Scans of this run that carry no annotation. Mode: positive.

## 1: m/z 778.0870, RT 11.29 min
```
693.9899 999
736.0558 303
778.0786 167
737.6127 152
737.0330 149
317.9438 147
449.9579 145
404.9241 136
694.9996 114
144.9905 96
363.9986 94
327.9831 91
338.7635 91
223.0651 89
263.9523 89
307.9807 89
710.7937 87
345.8734 82
654.5387 82
267.9902 80
444.8809 80
712.9358 80
```

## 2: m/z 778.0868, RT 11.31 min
```
693.9944 999
736.0358 265
225.9307 187
695.0115 109
297.9416 100
284.8183 98
737.0347 98
184.8939 90
137.0982 86
604.6116 86
251.1312 82
355.0625 82
208.9287 78
237.9456 78
134.9915 76
87.9806 74
449.7522 74
562.9744 74
646.9933 72
168.0992 70
225.0494 70
300.0626 68
```

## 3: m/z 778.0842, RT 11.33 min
```
693.9927 999
694.9932 381
736.0311 331
449.9586 149
245.0070 135
429.9648 135
317.9332 132
737.0526 132
180.8621 124
374.7869 121
208.9170 119
484.8871 116
683.5505 113
190.9028 108
612.9146 108
206.8751 105
313.1514 105
730.0137 105
248.1758 102
300.0161 102
726.2993 102
235.1074 99
```

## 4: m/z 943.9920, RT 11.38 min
```
943.9908 999
185.8893 135
523.2224 116
111.0214 113
371.0871 106
256.9652 104
697.2755 91
138.0654 89
385.2740 89
278.2042 84
588.3636 84
284.8235 82
437.9291 82
719.6585 82
504.6707 77
921.4418 72
431.2285 70
506.6611 70
781.3903 70
239.1088 67
642.6650 67
772.7179 67
```

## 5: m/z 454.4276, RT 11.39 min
```
454.4258 999
436.4183 590
270.3158 491
138.1299 323
437.4240 270
166.1217 260
184.1359 237
185.1358 201
97.1056 195
436.3787 185
431.1938 171
286.9651 148
413.2784 135
284.8135 129
451.3256 129
166.8327 122
282.8224 112
373.8186 105
268.3001 102
365.9175 102
452.4191 102
271.3164 99
```

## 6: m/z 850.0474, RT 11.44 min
```
808.0002 999
850.0419 249
808.9973 215
675.9810 70
232.9205 36
431.9517 36
523.9595 34
809.9957 34
245.9524 31
227.9206 30
693.9829 29
299.9345 28
317.9424 28
755.8779 28
240.0273 27
584.9988 27
655.9726 27
284.8148 26
297.9289 26
149.9447 25
197.1991 25
250.9684 25
```

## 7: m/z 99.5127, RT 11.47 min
```
97.0094 999
88.0028 751
98.0066 294
89.0029 210
79.9982 121
93.0004 109
```

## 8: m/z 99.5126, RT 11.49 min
```
97.0093 999
88.0058 354
98.0069 260
79.9988 130
90.9491 67
82.0299 63
78.9988 31
```

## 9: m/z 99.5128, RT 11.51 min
```
88.0036 999
97.0104 864
96.0129 269
87.0091 262
98.0106 241
```

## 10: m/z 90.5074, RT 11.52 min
```
84.9413 999
88.5022 897
88.0043 795
88.0234 775
```

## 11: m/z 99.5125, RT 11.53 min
```
97.0097 999
78.9988 253
88.0049 243
98.0082 216
94.0024 142
87.9881 93
88.0240 93
89.0034 88
82.0646 86
76.9324 69
88.0963 56
```

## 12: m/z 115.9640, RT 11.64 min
```
115.9647 999
76.0262 72
```

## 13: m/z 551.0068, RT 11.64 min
```
536.9998 999
527.9872 575
529.0035 487
115.9650 353
528.4861 315
190.9102 235
121.1035 222
528.5482 206
248.9042 201
537.1392 201
236.9617 197
482.9942 197
80.9470 189
140.9762 185
177.0261 185
409.9849 185
481.0005 185
503.7097 185
268.9892 176
529.1971 172
241.0691 168
196.0172 164
```

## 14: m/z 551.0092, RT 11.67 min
```
536.9992 999
527.9818 372
528.4908 327
284.8186 282
537.9954 278
280.2617 233
95.0069 225
236.9562 214
355.0659 203
115.9617 188
540.4987 188
117.9593 180
471.9820 180
229.1685 173
373.1378 169
123.1205 165
348.7607 165
304.8231 158
461.2376 158
526.9910 154
125.0977 143
528.9930 143
```

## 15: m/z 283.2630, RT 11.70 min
```
283.2657 999
279.9065 522
243.8871 457
243.1366 437
261.8920 295
111.1188 291
233.9016 218
220.8654 194
82.0252 174
241.8635 174
241.8846 174
208.8856 162
95.0817 158
200.1459 158
133.9808 154
268.1586 154
202.8535 150
81.0623 146
115.9479 146
116.9715 146
265.2535 138
238.8798 133
```

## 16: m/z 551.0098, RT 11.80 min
```
536.9951 999
528.9957 652
527.9882 510
95.0109 427
115.9630 378
190.9046 298
133.9754 277
384.7444 261
296.2705 218
537.4918 209
538.0019 209
282.2758 206
280.2625 188
540.0020 172
117.9559 151
356.0684 151
533.4426 151
385.2687 138
162.8899 132
333.8719 123
510.9290 123
320.9111 120
```

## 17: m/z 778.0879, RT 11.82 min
```
693.9874 999
736.0444 610
223.9371 288
778.0969 205
541.9617 187
694.9924 187
457.8344 165
737.0494 156
173.0832 138
226.9191 132
375.2215 129
325.9885 126
585.6127 123
343.1914 120
281.1609 113
489.5373 113
277.9286 107
561.9684 107
175.9877 104
82.9454 98
577.2040 98
270.9241 95
```

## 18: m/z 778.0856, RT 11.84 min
```
736.0428 999
693.9967 927
233.0595 202
561.9749 190
776.1796 156
625.8111 150
228.9424 141
284.8096 141
449.9474 135
541.9667 132
167.0626 129
204.1100 129
207.0335 129
115.0766 126
127.0401 123
543.4127 117
413.2365 114
695.0102 114
184.0720 111
203.0319 111
214.9667 111
737.0115 111
```

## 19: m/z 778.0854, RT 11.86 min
```
693.9957 999
736.0380 835
778.0780 247
694.9916 214
243.9439 172
696.0174 157
737.0889 130
225.9283 122
355.0838 115
125.0187 110
541.9569 107
737.0391 107
738.0527 107
353.2216 105
80.9478 102
302.2279 100
694.0722 100
206.8891 97
274.1011 97
97.1024 95
149.0467 92
633.0014 90
```

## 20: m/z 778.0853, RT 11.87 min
```
693.9866 999
736.0403 429
778.0865 355
694.9917 167
284.8133 113
175.9864 109
608.8770 86
775.5548 84
295.9324 81
225.0260 79
396.9782 79
165.9408 77
449.9537 76
587.4999 76
93.0286 74
433.0920 74
722.3894 74
152.0661 70
301.0648 69
284.9254 67
378.9634 67
436.6877 67
```

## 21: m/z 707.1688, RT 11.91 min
```
707.1660 999
579.9944 194
664.0784 173
622.0362 160
209.0068 125
297.0871 112
403.9570 102
691.6088 102
379.3177 95
372.1049 93
189.0076 80
318.7207 80
380.3343 78
342.8101 76
227.0645 73
269.9817 73
223.9369 69
243.1393 69
142.9393 67
381.3080 67
170.1056 65
543.2596 65
```

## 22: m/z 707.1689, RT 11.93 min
```
707.1760 999
379.3165 219
285.0079 165
691.5981 160
451.1951 135
374.1155 125
247.1730 122
317.9336 122
141.1663 114
162.9632 109
223.9380 109
415.2532 107
705.1539 104
242.8596 102
497.7329 102
348.9779 99
284.8067 97
291.2171 97
664.0605 97
153.0029 94
504.9486 92
623.0523 92
```

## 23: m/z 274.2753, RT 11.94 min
```
274.2746 999
125.1358 154
119.0891 129
117.9604 126
121.1000 123
195.0980 111
247.0089 101
77.0049 98
250.8643 98
158.9946 95
229.1092 89
149.0945 86
176.9757 86
198.8822 83
114.9586 80
133.9775 80
201.1069 80
106.0884 77
256.1163 74
117.0369 68
```

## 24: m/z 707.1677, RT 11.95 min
```
707.1686 999
579.9973 94
379.3148 84
373.1052 80
664.0789 63
622.0312 61
285.0080 56
371.1187 55
224.0773 53
246.0841 51
468.9753 51
355.0769 48
691.5991 48
580.9736 45
327.1886 42
339.1658 42
191.9027 40
372.0995 40
431.3843 40
566.1995 40
208.0378 39
539.3469 39
```

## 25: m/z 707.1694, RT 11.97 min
```
707.1695 999
373.0981 117
579.9874 84
241.9494 75
300.0610 63
207.0329 54
379.3288 54
691.5989 53
445.1289 52
268.9708 45
283.0444 43
266.9927 41
301.0586 41
448.1172 40
360.0358 36
431.0965 36
233.2238 34
355.0786 34
343.0974 34
299.0523 33
449.1026 32
145.0242 30
```

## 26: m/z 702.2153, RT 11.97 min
```
371.1025 999
355.0714 847
299.0648 740
359.0297 595
223.0640 558
445.1247 479
267.0004 433
372.1052 402
429.0916 396
281.0503 378
356.0759 311
285.0090 307
225.0452 283
446.1268 273
167.0554 208
579.9890 202
226.0429 174
283.0306 156
149.0430 154
147.0668 138
324.9809 138
373.0899 129
```

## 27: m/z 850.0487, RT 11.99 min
```
808.0013 999
850.0460 195
809.0184 139
675.9860 93
227.9267 76
359.9423 53
709.1679 47
245.9379 46
149.9491 45
359.0304 44
807.9238 41
708.1665 39
563.9697 32
145.1072 31
104.0730 30
635.9837 30
656.0062 30
790.6597 30
431.9382 29
523.8826 29
225.9361 28
543.9433 26
```

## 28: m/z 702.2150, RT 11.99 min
```
371.0994 999
225.0446 902
445.1214 883
355.0712 840
299.0644 642
223.0657 614
285.0123 567
207.0325 517
429.0882 402
281.0522 395
357.0667 377
300.0641 359
373.1041 351
267.0000 343
446.1227 279
149.0452 241
359.0270 241
356.0744 220
167.0559 211
147.0652 207
224.0676 198
297.0856 198
```

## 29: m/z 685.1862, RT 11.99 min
```
371.1041 999
359.0303 711
223.0644 645
429.0921 644
355.0721 619
167.0550 450
445.1192 444
299.0632 393
266.9993 349
225.0439 298
356.0761 278
372.1047 272
360.0334 268
285.0096 240
430.0897 228
301.0634 221
446.1269 196
281.0526 190
297.0819 184
357.0725 179
286.0083 176
227.0399 172
```

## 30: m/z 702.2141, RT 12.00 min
```
371.1019 999
355.0711 623
223.0643 554
445.1196 465
299.0626 456
285.0098 343
225.0447 335
429.0886 319
446.1209 283
281.0522 277
372.1042 265
356.0748 231
297.0830 220
267.0015 194
359.0248 187
207.0322 160
373.0959 158
149.0453 142
431.0886 137
360.0341 129
341.0174 123
447.1153 121
```

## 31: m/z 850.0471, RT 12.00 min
```
807.9991 999
850.0537 147
809.0029 139
319.9342 84
245.9367 61
675.9683 59
248.9230 59
255.9248 52
164.9619 48
243.9397 48
359.9444 47
636.0024 46
267.0148 46
228.9110 43
250.9087 43
329.9784 43
254.9751 43
543.9637 39
357.9323 38
277.1142 37
175.9836 37
206.0431 36
```

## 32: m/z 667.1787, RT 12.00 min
```
429.0870 999
359.0262 618
430.0923 350
355.0669 348
285.0064 291
225.0399 274
167.0562 232
431.0901 228
358.0667 175
221.0840 168
324.9858 146
184.8869 126
149.0456 122
239.0973 115
361.0279 112
356.0791 109
281.0516 106
299.0635 93
360.0387 89
297.0908 83
284.0445 80
341.0129 80
```

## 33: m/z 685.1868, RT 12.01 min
```
371.1008 999
223.0652 989
355.0717 674
299.0621 646
429.0869 619
359.0290 519
445.1152 437
430.0830 431
285.0106 361
372.1082 354
360.0340 350
356.0740 322
227.0230 294
373.0978 274
149.0448 273
225.0544 252
167.0566 236
281.0534 202
268.9850 199
207.0311 189
361.0243 181
324.9943 162
```

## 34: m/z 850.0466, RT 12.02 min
```
807.9985 999
809.0037 185
850.0449 170
212.9159 41
245.9366 40
810.0178 39
230.9271 31
299.9266 29
564.9495 29
319.9414 29
807.8082 29
710.1856 27
409.7533 26
324.9230 23
227.9329 22
583.9707 22
695.9893 22
236.9562 21
513.3771 21
502.0296 21
126.1056 20
279.0555 20
```

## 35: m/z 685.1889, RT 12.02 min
```
223.0678 999
266.9994 939
355.0694 925
225.0435 921
429.0905 910
285.0096 769
356.0700 658
359.0282 658
445.1258 624
371.0995 620
372.1047 483
431.0928 401
299.0682 390
297.0847 345
374.0935 330
446.1199 312
281.0518 279
224.0684 241
266.9634 223
360.0341 197
282.0517 193
447.1193 193
```

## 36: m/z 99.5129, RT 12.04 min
```
88.0026 999
97.0086 752
78.9999 681
84.0001 601
87.0023 310
76.9328 168
```

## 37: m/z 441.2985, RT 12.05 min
```
441.2975 999
232.9904 125
273.1283 122
156.1343 114
209.1012 111
340.8060 102
379.3265 100
360.7471 94
185.9499 91
317.1564 91
376.8746 91
303.8277 85
397.7429 83
423.0775 83
180.9194 80
374.8554 80
162.9988 77
318.8225 77
439.1913 77
245.8718 71
285.8172 71
416.0608 71
```

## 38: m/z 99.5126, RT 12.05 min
```
97.0103 999
88.0048 926
79.0015 304
98.0000 168
```

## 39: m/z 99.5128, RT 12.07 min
```
97.0086 999
88.0047 232
82.0659 205
98.0023 165
96.0112 141
```

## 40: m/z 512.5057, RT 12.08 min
```
512.5046 999
256.2617 221
162.9075 110
510.2589 88
443.0929 84
139.9851 82
369.2347 82
455.2967 82
489.8220 82
316.0859 80
191.0582 77
144.9933 75
284.7905 75
80.9431 73
383.0107 73
256.2036 69
125.0328 67
467.7408 67
233.0339 64
284.2646 64
509.2500 62
217.0922 60
```

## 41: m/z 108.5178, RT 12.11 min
```
78.9970 999
91.0536 768
77.9994 743
```

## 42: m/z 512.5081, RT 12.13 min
```
512.5075 999
256.2633 589
283.2649 449
199.1896 117
311.2914 113
509.2635 99
158.9613 92
368.6974 90
499.9579 85
213.1829 83
318.9472 83
284.2586 81
212.2419 78
509.4118 78
117.9529 76
263.0879 76
290.8266 76
231.0636 74
257.3010 74
178.9898 71
448.8485 69
475.2643 67
```

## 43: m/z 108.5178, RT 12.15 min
```
98.0153 999
97.0084 749
106.0160 713
```

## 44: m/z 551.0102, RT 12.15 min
```
527.9890 999
538.0193 897
536.9954 795
539.4948 591
296.2689 540
192.9825 530
225.0450 510
357.9796 500
387.1687 500
385.7488 490
527.0825 448
548.3268 448
295.8167 428
504.3975 428
95.0112 418
292.1090 418
538.4998 377
192.9051 367
483.6859 367
528.5020 357
440.8979 347
481.9878 336
```

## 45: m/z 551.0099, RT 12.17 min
```
537.0013 999
528.9913 653
119.9568 590
117.9587 502
538.0242 443
527.9936 439
539.4861 371
528.4922 317
373.1179 302
313.2773 249
537.4987 229
540.4934 215
283.1629 210
538.9865 210
80.9474 205
238.9592 205
280.2624 205
370.8101 205
389.8288 205
133.0880 195
281.0481 195
282.0551 195
```

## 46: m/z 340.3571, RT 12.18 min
```
340.3574 999
338.3582 89
184.1724 83
335.8558 71
300.0526 54
314.0871 52
266.2825 51
80.9505 49
181.0833 48
334.8583 46
111.0416 44
253.8993 44
307.1899 44
318.8802 42
319.2260 39
325.2768 36
258.9015 28
184.8872 26
199.0088 26
161.1340 23
114.0875 16
```

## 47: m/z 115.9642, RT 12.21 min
```
115.9659 999
75.9438 59
```

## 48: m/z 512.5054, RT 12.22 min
```
512.5042 999
256.2667 248
283.2641 214
257.2695 182
284.2634 105
342.7672 100
141.0717 88
289.9504 74
228.2363 66
509.5091 66
347.2189 61
482.8111 59
80.9470 57
306.8860 57
143.0143 56
401.1201 54
258.2716 52
106.0241 51
149.1311 51
453.8510 49
151.0092 47
283.1870 47
```

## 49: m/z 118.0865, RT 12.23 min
```
118.0862 999
76.9312 129
```

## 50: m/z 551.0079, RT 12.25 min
```
536.9952 999
527.9929 699
528.4915 358
115.9620 340
537.4915 300
282.2789 257
185.0217 235
296.2639 228
549.2544 210
285.8181 203
312.9942 185
181.0849 177
252.8958 174
377.8359 170
538.4935 163
200.8867 148
140.0714 145
531.2717 145
531.0037 141
162.9977 138
466.6943 138
385.2250 134
```

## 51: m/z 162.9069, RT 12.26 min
```
122.0677 999
133.9614 572
101.9616 533
148.9568 466
119.0672 413
159.9765 413
92.9472 399
79.0041 386
122.0183 160
```

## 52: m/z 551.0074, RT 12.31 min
```
536.9981 999
527.9844 922
538.4985 484
115.9625 384
190.9059 301
381.1195 290
529.0070 278
298.3497 266
365.1612 248
185.0786 236
249.7981 225
281.1345 219
480.7246 219
272.0742 213
529.9902 213
261.8929 207
249.0011 201
281.2849 201
537.9913 201
540.0120 201
548.6041 201
224.8777 195
```

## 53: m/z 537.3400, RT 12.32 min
```
537.3366 999
365.1685 463
499.2754 332
253.0433 251
281.3055 172
223.0618 135
500.3152 131
231.0881 121
282.2846 117
421.2315 115
422.2297 101
283.2737 99
153.0056 97
471.8047 95
477.2906 95
89.0646 89
210.9971 89
120.9697 81
185.0210 81
327.1187 81
374.0963 81
184.1132 79
```

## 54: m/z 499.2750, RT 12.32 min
```
499.2729 999
475.4120 339
284.8119 334
158.9652 248
184.8945 239
162.9098 221
233.0858 213
485.5442 213
117.0013 209
213.8929 204
302.8210 200
497.3762 174
83.0224 165
121.0129 165
168.0746 165
254.8085 161
258.1074 156
185.9843 148
376.7866 148
177.0947 143
276.0465 143
122.1043 139
```

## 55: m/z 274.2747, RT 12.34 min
```
274.2776 999
256.2744 164
190.8996 106
81.0645 103
258.1029 101
244.0731 88
177.0809 86
221.0212 81
106.0861 78
211.0791 73
245.1354 73
207.0459 68
220.1300 68
144.0242 65
240.1366 65
121.0308 60
216.8950 55
201.9970 53
230.0367 53
215.9730 40
```

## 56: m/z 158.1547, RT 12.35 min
```
158.1530 999
151.9831 198
115.9702 181
141.0972 147
117.9579 126
90.9779 119
116.9691 106
141.9278 82
143.1664 78
```

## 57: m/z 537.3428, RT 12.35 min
```
537.3434 999
535.1005 333
300.0721 244
416.2944 218
420.4230 218
535.5151 213
402.8757 191
497.2696 186
507.8097 186
162.9087 182
511.3342 173
179.0302 164
267.0093 164
480.3148 164
191.9006 160
365.1681 160
500.2966 160
517.9629 160
278.9205 155
364.7942 155
391.8142 151
233.0267 146
```

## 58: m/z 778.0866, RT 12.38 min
```
693.9955 999
736.0403 430
778.0824 215
694.9719 82
695.0057 81
266.9992 63
371.0942 63
80.9453 61
429.9626 57
447.1273 55
169.0479 54
355.0699 51
403.2336 50
173.0066 48
389.9462 47
321.8693 46
455.2785 46
565.7335 43
735.9588 43
190.8991 42
271.9869 42
372.1043 42
```

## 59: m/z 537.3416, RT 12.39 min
```
537.3420 999
282.2812 182
203.0434 104
534.1697 91
421.0656 82
368.9483 80
80.9510 78
214.8923 72
369.8204 72
301.1459 70
368.0081 70
372.1105 70
136.0276 69
355.0642 69
359.3220 65
227.0244 63
371.1002 61
373.0994 61
518.4471 61
450.2479 59
148.0478 56
205.0829 56
```

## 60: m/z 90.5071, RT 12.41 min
```
88.0067 999
```

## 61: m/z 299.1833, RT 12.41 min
```
299.1840 999
297.2394 249
253.8986 229
256.2623 206
162.9100 202
95.0492 148
252.9911 144
239.1405 132
133.0300 128
295.8928 128
177.0764 124
235.8964 124
158.9654 120
203.1800 120
181.9794 105
109.1039 93
226.9930 93
233.8980 86
```

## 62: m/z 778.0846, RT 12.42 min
```
693.9890 999
736.0428 332
778.0913 179
694.9911 120
359.0293 111
210.9212 101
299.0637 100
437.7161 90
449.9597 90
295.8961 86
264.8617 85
233.9834 80
415.2456 75
338.9242 73
373.1153 73
541.9688 73
284.9460 70
291.1244 68
275.1620 66
463.2394 65
763.5286 65
247.9357 63
```

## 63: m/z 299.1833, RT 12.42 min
```
299.1843 999
151.1457 257
153.0925 195
252.8835 195
253.1772 195
153.9786 182
233.8979 174
297.1642 162
283.0555 145
227.0762 141
184.8898 129
240.1331 129
261.2578 120
149.0134 112
244.1728 112
278.9291 112
280.2241 108
100.0829 104
224.0334 100
256.9669 100
265.0164 100
173.9868 91
```

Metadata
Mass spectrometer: maXis 4G
Study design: Blood plasma from a twin cohort with healthy individuals and patients with liver cirrhosis (NAFLD), plus mouse samples from germ-free and specific-pathogen-free animals, profiled by untargeted LC-MS metabolomics. The design supports comparing cirrhosis with healthy plasma.
Run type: blank
Project: Nobel twin study blood plasma
